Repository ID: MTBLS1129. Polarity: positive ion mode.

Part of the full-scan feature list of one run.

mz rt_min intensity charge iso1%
306.051 1.93 3.6e3 - -
589.140 1.93 3.1e3 1 24
320.096 1.93 5.1e4 1 11
367.150 1.94 3.5e4 1 12
336.069 1.94 9.3e3 - -
323.070 1.95 5.6e3 2 32
236.073 1.96 6.3e3 - -
297.137 1.96 1.1e4 - -
240.102 1.96 5.0e3 - -
204.046 1.97 3.1e3 - -
488.231 1.97 1.2e4 1 21
574.126 1.98 5.9e3 - -
552.733 1.98 4.3e3 2 55
118.123 1.98 6.1e3 1 8
408.224 1.98 5.2e3 2 41
305.086 1.98 3.2e3 - -
509.219 1.99 6.8e3 2 47
408.219 1.99 6.4e3 - -
487.238 1.99 4.9e3 2 43
520.210 1.99 3.6e3 2 48
266.160 1.99 4.0e3 2 31
239.966 2.00 5.3e3 - -
364.873 2.01 2.0e4 3 54
217.107 2.01 9.1e3 - -
546.804 2.01 4.0e3 2 67
298.045 2.02 5.7e4 1 13
362.890 2.02 2.4e4 - -
316.056 2.02 2.2e4 - -
88.954 2.02 1.9e4 - -
448.839 2.02 9.3e3 - -
188.920 2.02 8.5e3 - -
280.098 2.02 6.5e3 - -
100.114 2.02 5.7e3 - -
77.040 2.02 5.1e3 - -
381.701 2.02 5.3e3 - -
257.979 2.03 1.1e4 - -
231.907 2.03 3.7e3 - -
202.013 2.05 6.0e3 - -
274.968 2.06 3.9e3 - -
472.240 2.06 3.8e3 - -
370.213 2.07 4.3e3 2 42
295.129 2.07 4.1e3 - -
434.238 2.08 3.4e3 2 47
360.201 2.09 4.6e3 3 64
403.717 2.10 7.9e3 2 48
347.861 2.11 6.9e3 3 55
521.287 2.11 3.5e3 2 56
220.117 2.11 4.7e4 - -
242.100 2.11 1.5e4 - -
185.022 2.11 1.4e4 - -
299.091 2.11 5.6e3 1 12
344.603 2.11 5.3e3 2 34
317.101 2.11 5.2e3 - -
150.049 2.11 3.7e3 - -
138.541 2.11 3.6e3 - -
129.537 2.11 3.3e3 - -
195.122 2.11 3.2e3 - -
384.116 2.14 1.4e4 1 15
274.965 2.14 3.8e3 - -
424.193 2.15 7.1e3 2 46
247.128 2.16 6.7e3 - -
325.666 2.16 6.1e3 2 46
220.023 2.16 5.8e3 - -
139.018 2.18 1.2e4 - -
506.459 2.18 5.4e3 - -
218.151 2.18 5.3e3 - -
506.260 2.18 4.3e3 - -
506.661 2.18 4.3e3 - -
632.822 2.18 3.7e3 2 38
272.169 2.19 5.2e3 - -
257.979 2.20 1.0e4 - -
207.110 2.20 8.4e3 1 12
331.509 2.20 4.0e3 3 68
498.243 2.20 3.1e3 2 59
239.966 2.21 6.4e3 - -
456.900 2.21 3.6e3 3 53
315.147 2.22 1.3e4 - -
297.170 2.22 1.1e4 2 30
386.702 2.22 5.8e3 2 45
365.211 2.23 4.0e4 2 37
517.263 2.23 5.2e3 1 28
384.185 2.23 4.9e3 2 46
430.705 2.24 4.3e4 2 41
300.120 2.24 6.8e3 - -
449.677 2.24 6.4e3 2 43
729.413 2.24 3.5e3 1 41
472.759 2.24 3.1e3 2 66
302.195 2.24 2.3e4 1 13
70.013 2.24 5.1e3 - -
236.073 2.24 4.6e3 - -
485.360 2.24 3.8e3 1 27
588.786 2.25 4.7e4 2 54
621.760 2.25 3.9e4 2 51
610.769 2.25 1.8e4 2 58
405.512 2.25 1.7e4 3 54
607.759 2.25 1.1e4 2 60
664.248 2.25 8.5e3 2 62
661.237 2.25 8.3e3 2 56
618.749 2.25 7.5e3 2 73
613.775 2.25 7.3e3 2 48
599.774 2.25 7.0e3 2 57
703.727 2.25 3.3e3 2 46
618.756 2.26 7.0e3 2 77
391.228 2.26 1.7e4 3 58
586.337 2.26 3.7e3 2 58
271.916 2.26 3.3e3 - -
332.217 2.26 3.1e3 - -
272.933 2.27 7.2e3 - -
309.693 2.28 4.6e3 2 31
229.152 2.28 3.7e3 - -
604.287 2.28 3.5e3 2 58
434.903 2.28 8.1e3 3 75
326.680 2.28 6.7e3 - -
203.053 2.29 1.1e4 - -
366.219 2.29 5.2e3 - -
560.769 2.29 3.7e3 2 62
543.954 2.29 4.3e3 3 107
500.921 2.29 4.1e3 3 74
340.685 2.29 3.2e3 2 46
239.149 2.30 8.2e3 1 12
239.969 2.30 7.4e3 - -
201.111 2.30 3.6e3 - -
371.121 2.30 1.6e4 1 17
298.097 2.31 2.8e4 1 12
396.888 2.31 8.3e3 3 58
136.062 2.31 7.9e3 - -
230.141 2.31 4.1e3 - -
353.218 2.31 3.3e3 - -
203.034 2.31 5.9e3 - -
375.186 2.31 4.8e3 - -
231.907 2.32 4.0e3 - -
401.249 2.33 1.2e4 3 64
346.222 2.33 8.1e3 1 16
634.341 2.33 5.4e3 2 70
623.345 2.33 3.2e3 - -
243.184 2.33 2.3e4 2 26
601.368 2.33 3.7e3 2 70
146.060 2.34 5.9e4 1 7
118.066 2.34 3.2e4 1 7
485.358 2.34 3.2e4 1 22
205.097 2.34 2.0e4 1 11
132.081 2.34 7.2e3 - -
117.058 2.34 6.9e3 - -
306.039 2.34 4.5e3 - -
373.001 2.34 4.4e3 - -
142.065 2.34 4.2e3 - -
302.079 2.34 3.5e3 - -
170.060 2.34 1.4e4 - -
289.049 2.34 1.1e4 - -
159.092 2.34 8.8e3 - -
622.324 2.34 6.0e3 - -
115.055 2.34 5.6e3 - -
130.064 2.34 5.6e3 - -
178.134 2.34 5.2e3 - -
622.075 2.34 4.2e3 2 91
387.554 2.35 5.0e3 3 64
335.094 2.35 4.2e3 - -
590.311 2.35 4.2e3 - -
535.874 2.36 7.2e3 - -
566.889 2.36 6.1e3 - -
536.075 2.36 4.9e3 - -
535.674 2.36 4.4e3 - -
566.689 2.36 4.3e3 - -
669.587 2.36 4.1e3 2 53
471.047 2.36 3.7e3 - -
708.108 2.37 6.4e3 2 126
567.090 2.37 5.5e3 - -
588.554 2.37 4.0e3 - -
566.684 2.37 3.9e3 - -
567.291 2.37 3.7e3 - -
708.356 2.37 9.4e3 2 52
386.628 2.37 5.9e3 2 32
734.300 2.38 5.4e3 1 41
430.243 2.38 4.4e3 3 71
231.910 2.38 4.1e3 - -
577.261 2.38 2.7e4 1 22
441.331 2.38 6.3e3 1 27
221.169 2.38 4.4e3 - -
114.092 2.38 3.4e3 - -
239.966 2.39 7.6e3 - -
435.231 2.39 6.1e3 - -
704.297 2.40 1.4e4 - -
371.627 2.40 1.2e4 2 35
258.130 2.40 3.3e3 - -
437.262 2.40 8.4e3 2 46
419.696 2.40 3.8e3 - -
437.257 2.41 8.2e3 2 47
431.195 2.41 5.3e3 2 41
450.170 2.41 4.5e3 2 45
197.172 2.41 9.2e3 - -
397.216 2.41 3.4e3 3 53
261.143 2.42 6.0e3 - -
258.133 2.42 3.1e3 - -
272.936 2.42 6.8e3 - -
442.559 2.43 4.3e3 3 69
231.907 2.43 4.2e3 - -
345.189 2.43 3.7e3 - -
516.781 2.43 3.2e3 2 57
464.567 2.43 3.4e3 3 69
305.158 2.44 4.7e4 1 12
283.175 2.44 1.9e4 1 11
475.915 2.44 7.9e3 3 81
562.764 2.44 4.1e3 2 64
547.272 2.45 4.4e3 - -
339.199 2.45 3.2e3 3 42
293.113 2.45 3.2e3 - -
239.969 2.45 7.7e3 - -
155.154 2.45 5.8e3 - -
169.046 2.46 6.3e3 - -
648.771 2.46 4.2e3 2 68
316.212 2.46 3.6e3 - -
626.791 2.46 6.0e3 2 69
271.920 2.47 3.2e3 - -
301.118 2.49 8.7e3 1 14
458.583 2.49 5.9e3 3 74
384.770 2.49 8.2e3 2 42
274.965 2.49 3.9e3 - -
174.022 2.50 1.1e4 - -
760.881 2.50 3.2e3 2 85
520.238 2.50 3.1e3 3 72
379.713 2.51 4.2e3 - -
335.207 2.51 3.9e3 - -
501.771 2.51 4.3e3 2 53
298.045 2.52 4.7e4 - -
88.024 2.52 7.7e3 - -
151.035 2.52 6.3e3 - -
605.802 2.52 5.5e3 - -
120.081 2.52 5.5e3 - -
101.952 2.52 4.5e3 - -
100.112 2.52 4.2e3 - -
167.012 2.52 1.8e4 - -
585.374 2.52 1.0e4 1 25
239.966 2.52 8.3e3 - -
445.241 2.52 8.1e3 3 77
391.552 2.52 4.9e3 3 67
586.825 2.52 3.4e3 2 56
510.583 2.54 5.9e4 3 80
765.369 2.54 1.0e4 2 87
523.231 2.54 9.0e3 3 75
392.677 2.54 6.8e3 2 40
392.926 2.54 5.0e3 - -
396.872 2.54 4.9e3 3 59
784.354 2.54 4.0e3 3 78
165.046 2.54 3.8e3 - -
349.184 2.56 3.9e4 1 12
327.200 2.56 2.1e4 1 15
588.776 2.56 6.8e3 2 45
588.524 2.56 5.7e3 2 91
396.877 2.56 3.8e3 3 76
365.155 2.56 3.7e3 1 30
344.227 2.56 1.6e4 1 12
416.218 2.56 6.1e3 3 61
274.965 2.56 3.8e3 - -
623.825 2.56 3.1e3 2 70
147.092 2.57 4.7e3 - -
392.182 2.57 5.5e3 - -
463.907 2.58 4.4e3 3 76
282.907 2.58 3.2e3 - -
246.170 2.60 8.0e3 - -
828.421 2.61 3.9e4 - -
621.318 2.61 2.4e4 - -
621.195 2.61 1.8e4 2 62
994.103 2.61 9.1e3 - -
715.499 2.61 4.8e3 - -
715.641 2.61 4.3e3 - -
528.776 2.61 4.1e3 2 69
715.211 2.61 3.8e3 - -
452.728 2.61 3.6e3 2 58
834.080 2.61 3.3e3 - -
660.776 2.61 3.3e3 - -
710.220 2.61 5.8e4 - -
828.088 2.61 5.7e4 1 4
709.794 2.61 5.4e4 1 7
827.920 2.61 4.0e4 3 134
710.362 2.61 3.3e4 - -
652.804 2.61 2.6e4 2 58
621.446 2.61 2.3e4 - -
993.504 2.61 2.1e4 1 10
993.705 2.61 2.0e4 1 5
621.572 2.61 1.9e4 - -
709.651 2.61 1.8e4 1 43
710.505 2.61 1.6e4 - -
993.301 2.61 1.5e4 1 33
827.753 2.61 1.5e4 1 83
993.906 2.61 1.4e4 - -
834.413 2.61 1.1e4 - -
834.746 2.61 7.4e3 - -
834.244 2.61 7.4e3 3 146
621.071 2.61 6.9e3 1 18
621.818 2.61 6.6e3 - -
715.355 2.61 6.0e3 - -
993.104 2.61 5.2e3 - -
529.028 2.61 4.9e3 - -
695.073 2.61 3.3e3 - -
840.736 2.61 3.2e3 - -
694.927 2.61 3.2e3 - -
207.149 2.62 4.0e4 1 13
229.133 2.62 6.6e3 - -
448.188 2.62 6.3e3 3 60
492.767 2.62 1.1e4 - -
656.351 2.62 6.7e3 3 99
538.289 2.62 4.0e3 - -
590.256 2.63 3.4e4 1 24
516.772 2.63 1.3e4 2 45
314.606 2.63 1.2e4 2 32
492.518 2.63 1.1e4 2 65
498.779 2.63 3.7e3 - -
430.262 2.63 3.2e3 - -
257.979 2.63 7.8e3 - -
456.847 2.63 4.6e3 - -
574.495 2.63 4.1e3 - -
383.895 2.63 4.0e3 3 68
498.532 2.63 3.7e3 2 58
357.502 2.63 3.5e3 - -
587.585 2.64 4.4e3 2 35
587.331 2.64 3.4e3 2 82
470.272 2.64 3.2e3 - -
351.700 2.64 8.2e3 2 41
231.910 2.65 4.4e3 - -
494.774 2.65 7.5e3 2 48
393.208 2.66 2.8e4 1 14
388.253 2.66 2.6e4 1 12
257.975 2.66 8.4e3 - -
371.225 2.67 1.1e4 1 16
603.310 2.67 7.1e3 2 63
391.946 2.67 3.3e3 - -
594.107 2.67 5.3e3 - -
593.906 2.67 4.9e3 - -
519.763 2.67 4.3e3 2 48
593.706 2.67 3.2e3 - -
239.969 2.68 8.0e3 - -
397.476 2.68 3.7e3 - -
529.298 2.68 3.6e3 3 93
647.942 2.68 3.4e3 - -
397.227 2.69 4.3e3 2 42
272.186 2.69 1.1e4 - -
543.617 2.69 9.8e3 3 83
257.979 2.69 8.8e3 - -
445.906 2.69 7.8e3 3 103
387.157 2.69 4.1e3 - -
336.195 2.69 3.3e3 1 37
642.323 2.69 3.2e3 3 101
215.125 2.70 1.3e4 - -
272.183 2.70 9.3e3 - -
683.019 2.70 5.3e3 3 96
668.356 2.70 3.2e3 2 72
147.091 2.71 1.2e4 - -
777.883 2.71 1.0e4 2 50
778.129 2.71 8.4e3 - -
948.207 2.71 7.6e3 2 94
777.632 2.71 6.0e3 2 141
330.204 2.71 4.7e3 - -
554.035 2.71 3.1e3 2 44
758.969 2.71 1.4e4 - -
759.170 2.71 1.2e4 - -
758.773 2.71 1.1e4 - -
948.460 2.71 7.7e3 2 63
759.370 2.71 6.3e3 - -
758.571 2.71 6.1e3 1 54
766.561 2.71 3.2e3 - -
691.807 2.72 3.6e3 2 45
546.291 2.73 1.2e4 2 59
516.307 2.73 8.6e3 2 52
551.628 2.73 6.2e3 3 86
511.758 2.73 5.5e3 - -
511.506 2.73 4.9e3 2 71
556.299 2.75 1.6e4 3 83
478.237 2.75 1.2e4 2 55
478.486 2.75 1.2e4 - -
683.005 2.75 6.3e3 3 103
637.312 2.75 5.9e3 3 106
618.558 2.75 4.4e3 2 41
506.269 2.75 4.1e3 2 36
618.308 2.75 3.5e3 2 93
478.987 2.75 3.2e3 - -
437.235 2.75 2.6e4 1 15
538.783 2.75 1.7e4 - -
538.530 2.75 1.6e4 2 71
415.253 2.75 7.8e3 - -
431.228 2.75 5.5e3 - -
431.429 2.75 3.3e3 - -
432.278 2.76 3.6e4 1 17
539.283 2.76 5.1e3 - -
431.026 2.76 4.4e3 - -
717.704 2.76 3.9e3 3 119
271.920 2.76 3.3e3 - -
599.389 2.76 2.5e4 1 28
300.200 2.76 8.2e3 2 33
343.131 2.77 1.6e4 1 13
239.966 2.78 8.3e3 - -
592.367 2.78 1.3e4 1 27
397.226 2.78 9.6e3 2 46
502.263 2.78 4.2e3 3 93
448.224 2.78 3.8e3 - -
248.223 2.79 9.6e3 1 14
443.827 2.79 3.3e3 - -
442.923 2.79 5.3e3 2 58
644.991 2.79 5.3e3 3 106
542.286 2.80 5.5e3 2 49
441.786 2.80 3.3e3 2 54
